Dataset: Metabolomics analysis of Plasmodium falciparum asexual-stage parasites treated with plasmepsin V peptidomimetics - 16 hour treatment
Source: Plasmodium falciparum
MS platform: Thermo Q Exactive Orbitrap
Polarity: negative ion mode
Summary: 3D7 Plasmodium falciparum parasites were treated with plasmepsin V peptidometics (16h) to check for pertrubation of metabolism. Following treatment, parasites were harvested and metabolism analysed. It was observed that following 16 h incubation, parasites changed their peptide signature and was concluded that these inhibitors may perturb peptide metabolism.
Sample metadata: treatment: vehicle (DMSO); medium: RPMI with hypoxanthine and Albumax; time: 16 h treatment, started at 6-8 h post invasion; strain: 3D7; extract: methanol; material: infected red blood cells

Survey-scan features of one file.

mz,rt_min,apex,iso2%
740.501,15.36,2.9e5,-
712.600,15.36,2.5e5,-
298.994,15.36,1.6e5,-
394.781,15.36,1.3e5,-
484.951,15.36,7.0e4,-
806.599,15.36,7.0e4,-
522.907,15.36,6.8e4,-
464.981,15.36,6.7e4,-
261.909,15.38,1.5e5,-
155.919,15.38,1.5e5,-
774.600,15.40,1.7e5,-
236.886,15.40,1.4e5,-
776.598,15.40,1.2e5,-
434.890,15.40,6.3e4,-
156.952,15.40,6.1e4,-
116.944,15.41,2.3e5,-
116.968,15.41,2.1e5,-
637.688,15.41,1.6e5,-
486.751,15.41,1.5e5,-
173.016,15.41,1.4e5,-
814.554,15.41,1.2e5,-
788.511,15.41,7.1e4,-
616.640,15.41,6.6e4,-
787.622,15.41,6.5e4,-
614.641,15.43,2.3e5,-
348.043,15.43,2.0e5,-
836.602,15.43,1.6e5,-
652.597,15.43,1.4e5,-
116.977,15.43,1.1e5,-
586.708,15.43,9.7e4,-
222.885,15.43,8.5e4,-
607.685,15.43,7.4e4,-
236.829,15.43,7.4e4,-
488.751,15.43,7.0e4,-
456.751,15.43,6.8e4,-
240.857,15.44,3.6e5,-
600.729,15.44,2.1e5,-
244.903,15.44,1.8e5,-
116.948,15.44,1.1e5,-
354.827,15.44,1.0e5,-
475.731,15.44,9.6e4,-
800.643,15.44,8.4e4,-
594.663,15.44,6.3e4,-
736.644,15.46,3.4e5,-
98.949,15.46,3.2e5,-
174.924,15.46,1.9e5,-
362.860,15.46,1.7e5,-
134.970,15.46,1.3e5,-
838.600,15.46,1.1e5,-
516.682,15.46,9.5e4,-
478.726,15.46,8.7e4,-
888.467,15.46,7.5e4,-
678.641,15.47,9.9e4,-
444.815,15.47,8.8e4,-
570.650,15.47,8.1e4,-
576.684,15.49,3.0e5,-
206.947,15.49,2.6e5,-
537.731,15.49,1.9e5,-
575.686,15.49,1.7e5,-
358.799,15.49,1.1e5,-
344.859,15.49,1.1e5,-
296.824,15.49,1.1e5,-
526.360,15.49,8.3e4,-
366.996,15.49,8.1e4,-
337.821,15.51,3.1e5,-
500.772,15.51,2.8e5,-
160.935,15.51,1.5e5,-
812.556,15.51,1.4e5,-
587.707,15.51,1.0e5,-
210.882,15.51,6.0e4,-
612.642,15.52,3.5e5,-
267.039,15.52,3.3e5,-
340.814,15.52,2.3e5,-
118.964,15.52,2.1e5,-
307.115,15.52,1.7e5,-
339.819,15.52,9.8e4,-
434.737,15.52,9.5e4,-
130.087,15.52,7.9e4,-
420.799,15.52,7.3e4,-
227.007,15.52,6.5e4,-
325.185,15.52,6.3e4,-
714.598,15.54,1.6e5,-
525.706,15.54,1.3e5,-
700.687,15.54,1.3e5,-
171.041,15.54,1.1e5,-
455.752,15.54,1.0e5,-
310.838,15.54,1.0e5,-
593.664,15.54,9.2e4,-
233.078,15.54,7.7e4,-
502.770,15.54,5.9e4,-
738.642,15.55,2.3e5,-
199.909,15.55,2.2e5,-
378.770,15.55,1.5e5,-
439.775,15.55,8.0e4,-
936.555,15.55,7.4e4,-
404.951,15.55,6.2e4,-
198.924,15.55,5.9e4,-
440.770,15.57,2.2e5,-
750.556,15.57,1.3e5,-
640.684,15.57,1.2e5,-
852.511,15.57,1.1e5,-
876.555,15.57,1.0e5,-
160.931,15.57,9.6e4,-
236.829,15.57,9.0e4,-
737.646,15.57,9.0e4,-
579.772,15.57,6.6e4,-
97.984,15.59,1.8e5,-
141.974,15.59,1.7e5,-
131.083,15.59,1.5e5,-
276.854,15.59,1.4e5,-
487.751,15.59,9.8e4,-
644.641,15.59,8.6e4,-
323.893,15.59,6.4e4,-
499.777,15.59,6.0e4,-
140.012,15.60,2.9e5,-
224.166,15.60,1.5e5,-
233.934,15.60,9.6e4,-
655.666,15.60,9.3e4,-
752.554,15.60,8.6e4,-
657.663,15.60,7.5e4,-
179.930,15.60,7.4e4,-
526.706,15.60,7.1e4,-
790.510,15.60,6.8e4,-
335.869,15.60,6.8e4,-
713.601,15.60,6.6e4,-
507.728,15.60,6.2e4,-
599.733,15.60,6.1e4,-
184.986,15.62,1.4e5,-
116.976,15.62,1.3e5,-
315.880,15.62,1.0e5,-
557.376,15.62,9.0e4,-
756.622,15.62,7.2e4,-
116.973,15.63,1.6e5,-
212.044,15.63,1.5e5,-
236.901,15.63,9.5e4,-
160.923,15.63,8.0e4,-
177.968,15.63,7.4e4,-
914.511,15.63,7.3e4,-
334.126,15.65,1.5e5,-
320.844,15.65,1.2e5,-
239.968,15.65,9.7e4,-
279.904,15.66,2.0e5,-
379.860,15.66,1.7e5,-
241.947,15.66,1.2e5,-
782.544,15.66,1.1e5,-
441.860,15.66,9.6e4,-
725.622,15.66,8.9e4,-
302.858,15.66,8.0e4,-
481.814,15.66,5.9e4,-
160.002,15.68,3.1e5,-
247.034,15.68,1.7e5,-
197.958,15.68,1.5e5,-
479.816,15.68,1.5e5,-
330.204,15.68,1.0e5,-
217.919,15.68,8.7e4,-
460.818,15.68,6.9e4,-
268.010,15.68,6.3e4,-
381.858,15.68,5.8e4,-
556.372,15.70,3.1e5,-
116.952,15.70,2.2e5,-
236.836,15.70,1.4e5,-
556.708,15.70,1.3e5,-
505.730,15.70,1.2e5,-
341.904,15.70,1.2e5,-
141.991,15.70,1.2e5,-
483.185,15.70,1.2e5,-
136.999,15.70,7.0e4,-
119.002,15.70,6.5e4,-
900.599,15.70,6.2e4,-
874.557,15.71,1.1e5,-
455.752,15.71,9.6e4,-
524.708,15.73,1.4e5,-
625.665,15.73,1.2e5,-
656.664,15.73,1.1e5,-
555.709,15.73,1.0e5,-
506.729,15.73,9.6e4,-
775.600,15.73,7.1e4,-
837.603,15.73,5.8e4,-
936.556,15.74,9.2e4,-
160.968,15.74,7.6e4,-
594.665,15.74,7.4e4,-
952.467,15.74,6.3e4,-
677.644,15.74,5.8e4,-
97.984,15.76,1.8e5,-
456.751,15.76,5.8e4,-
229.012,15.78,3.1e5,-
705.647,15.78,7.9e4,-
116.945,15.81,1.6e5,-
605.688,15.81,1.1e5,-
160.927,15.81,1.1e5,-
236.821,15.81,8.4e4,-
269.088,15.81,6.5e4,-
160.976,15.82,8.4e4,-
236.907,15.82,7.8e4,-
777.455,15.82,6.2e4,-
741.503,15.85,8.3e4,-
548.661,15.87,2.0e5,-
710.621,15.87,1.8e5,-
650.613,15.87,9.0e4,-
750.574,15.87,8.2e4,-
848.538,15.87,7.2e4,-
772.621,15.87,6.8e4,-
453.335,15.89,2.0e5,-
466.716,15.89,1.9e5,-
672.664,15.89,1.9e5,-
116.952,15.89,1.6e5,-
748.582,15.89,1.3e5,-
550.660,15.89,1.2e5,-
160.960,15.89,1.1e5,-
543.694,15.89,7.9e4,-
786.549,15.89,7.2e4,-
661.636,15.89,6.7e4,-
592.679,15.89,6.4e4,-
366.759,15.89,6.3e4,-
573.699,15.89,5.9e4,-
94.981,15.90,3.6e5,-
572.706,15.90,2.2e5,-
610.664,15.90,1.6e5,-
648.622,15.90,1.6e5,-
574.702,15.90,1.2e5,-
116.973,15.90,1.2e5,-
384.770,15.90,9.9e4,-
160.924,15.90,8.5e4,-
160.971,15.90,7.9e4,-
228.848,15.90,7.1e4,-
510.704,15.92,3.1e5,-
546.680,15.92,2.8e5,-
330.802,15.92,2.3e5,-
412.747,15.92,2.0e5,-
276.834,15.92,1.0e5,-
586.637,15.92,1.0e5,-
468.715,15.92,9.5e4,-
822.522,15.92,9.2e4,-
310.794,15.92,8.2e4,-
782.574,15.92,6.3e4,-
584.638,15.93,1.7e5,-
213.908,15.93,1.6e5,-
746.598,15.93,8.0e4,-
608.683,15.93,7.3e4,-
720.574,15.93,6.8e4,-
294.179,15.93,5.9e4,-
722.561,15.93,5.8e4,-
134.047,15.95,2.4e5,-
502.692,15.95,2.0e5,-
474.753,15.95,1.8e5,-
434.794,15.95,1.7e5,-
448.725,15.95,1.4e5,-
538.669,15.95,1.2e5,-
646.641,15.95,1.1e5,-
506.745,15.95,1.1e5,-
784.561,15.95,1.0e5,-
820.534,15.95,1.0e5,-
158.025,15.95,9.7e4,-
355.014,15.95,9.2e4,-
504.691,15.95,8.7e4,-
155.066,15.95,7.6e4,-
532.686,15.95,7.4e4,-
339.200,15.95,5.8e4,-
96.962,15.97,1.4e5,-
96.963,15.97,1.3e5,-
638.610,15.97,1.0e5,-
622.615,15.97,1.0e5,-
856.508,15.97,8.6e4,-
131.046,15.97,7.9e4,-
552.664,15.97,6.8e4,-
707.571,15.97,6.2e4,-
508.725,15.98,3.6e5,-
178.915,15.98,3.5e5,-
96.966,15.98,2.9e5,-
656.592,15.98,2.4e5,-
544.702,15.98,1.8e5,-
366.779,15.98,1.3e5,-
272.854,15.98,1.2e5,-
510.729,15.98,8.5e4,-
678.659,16.00,2.9e5,-
716.614,16.00,2.7e5,-
410.771,16.00,2.2e5,-
290.803,16.00,2.1e5,-
98.974,16.00,1.9e5,-
792.526,16.00,1.7e5,-
334.838,16.00,1.6e5,-
550.667,16.00,1.2e5,-
718.613,16.00,1.2e5,-
346.770,16.00,1.2e5,-
463.725,16.00,1.1e5,-
116.976,16.00,1.0e5,-
531.691,16.00,7.9e4,-
160.927,16.00,7.8e4,-
216.927,16.00,7.8e4,-
928.459,16.00,7.5e4,-
648.644,16.00,7.4e4,-
668.623,16.00,6.6e4,-
958.459,16.00,6.5e4,-
154.940,16.00,6.2e4,-
136.924,16.01,3.5e5,-
564.790,16.01,2.6e5,-
738.679,16.01,1.8e5,-
332.878,16.01,1.7e5,-
408.790,16.01,1.7e5,-
154.934,16.01,1.6e5,-
388.781,16.01,1.6e5,-
317.147,16.01,1.4e5,-
776.635,16.01,1.3e5,-
446.750,16.01,1.3e5,-
512.710,16.01,1.1e5,-
174.947,16.01,1.1e5,-
830.481,16.01,1.1e5,-
157.941,16.01,9.7e4,-
426.737,16.01,8.0e4,-
610.689,16.01,7.6e4,-
600.657,16.01,7.4e4,-
630.669,16.01,7.2e4,-
430.856,16.01,6.9e4,-
662.767,16.01,6.9e4,-
561.702,16.01,6.5e4,-
640.702,16.03,3.3e5,-
602.744,16.03,3.1e5,-
370.834,16.03,2.8e5,-
317.058,16.03,2.7e5,-
754.571,16.03,2.3e5,-
620.619,16.03,2.1e5,-
208.893,16.03,1.6e5,-
116.968,16.03,1.3e5,-
700.724,16.03,1.3e5,-
261.138,16.03,1.2e5,-
350.825,16.03,1.2e5,-
930.448,16.03,1.1e5,-
208.903,16.03,1.0e5,-
526.833,16.03,9.9e4,-
814.591,16.03,9.1e4,-
387.117,16.03,8.4e4,-
394.955,16.03,6.6e4,-
852.546,16.03,6.6e4,-
178.940,16.03,6.5e4,-
705.582,16.03,6.3e4,-
618.637,16.05,2.9e5,-
96.976,16.05,1.7e5,-
152.927,16.05,1.6e5,-
658.589,16.05,1.4e5,-
468.811,16.05,1.3e5,-
549.306,16.05,1.1e5,-
680.654,16.05,1.0e5,-
667.623,16.05,9.9e4,-
890.503,16.05,9.4e4,-
629.669,16.05,8.9e4,-
562.702,16.05,8.8e4,-
642.700,16.05,8.6e4,-
599.657,16.05,8.5e4,-
804.558,16.05,8.2e4,-
523.746,16.05,7.8e4,-
778.635,16.05,6.4e4,-
312.812,16.05,6.3e4,-
370.770,16.05,6.3e4,-
132.030,16.05,6.2e4,-
773.548,16.05,6.1e4,-
494.735,16.05,6.0e4,-
524.745,16.05,5.9e4,-
582.663,16.06,1.8e5,-
333.059,16.06,1.6e5,-
756.564,16.06,1.6e5,-
174.918,16.06,1.2e5,-
290.849,16.06,9.8e4,-
356.999,16.06,9.8e4,-
854.543,16.06,8.9e4,-
591.713,16.06,8.2e4,-
892.490,16.06,7.4e4,-
637.615,16.06,7.0e4,-
581.679,16.06,7.0e4,-
216.890,16.06,6.7e4,-
134.930,16.06,6.4e4,-
276.988,16.06,6.3e4,-
520.658,16.06,6.2e4,-
493.736,16.06,6.2e4,-
736.588,16.06,5.9e4,-
213.908,16.08,1.5e5,-
256.863,16.08,1.0e5,-
968.410,16.08,1.0e5,-
551.666,16.08,9.4e4,-
687.602,16.08,7.7e4,-
932.435,16.08,7.0e4,-
470.771,16.08,5.8e4,-
858.503,16.09,1.0e5,-
686.599,16.09,9.9e4,-
794.518,16.09,9.3e4,-
706.578,16.09,8.7e4,-
966.415,16.09,8.6e4,-
758.546,16.09,7.5e4,-
682.618,16.09,6.6e4,-
894.470,16.09,6.5e4,-
726.552,16.09,6.1e4,-
543.722,16.09,5.9e4,-
116.951,16.11,1.2e5,-
832.479,16.11,1.1e5,-
464.725,16.11,7.8e4,-
160.971,16.11,6.2e4,-
134.047,16.13,3.6e5,-
657.590,16.13,8.7e4,-
820.532,16.13,7.6e4,-
221.082,16.13,7.5e4,-
311.169,16.13,7.1e4,-
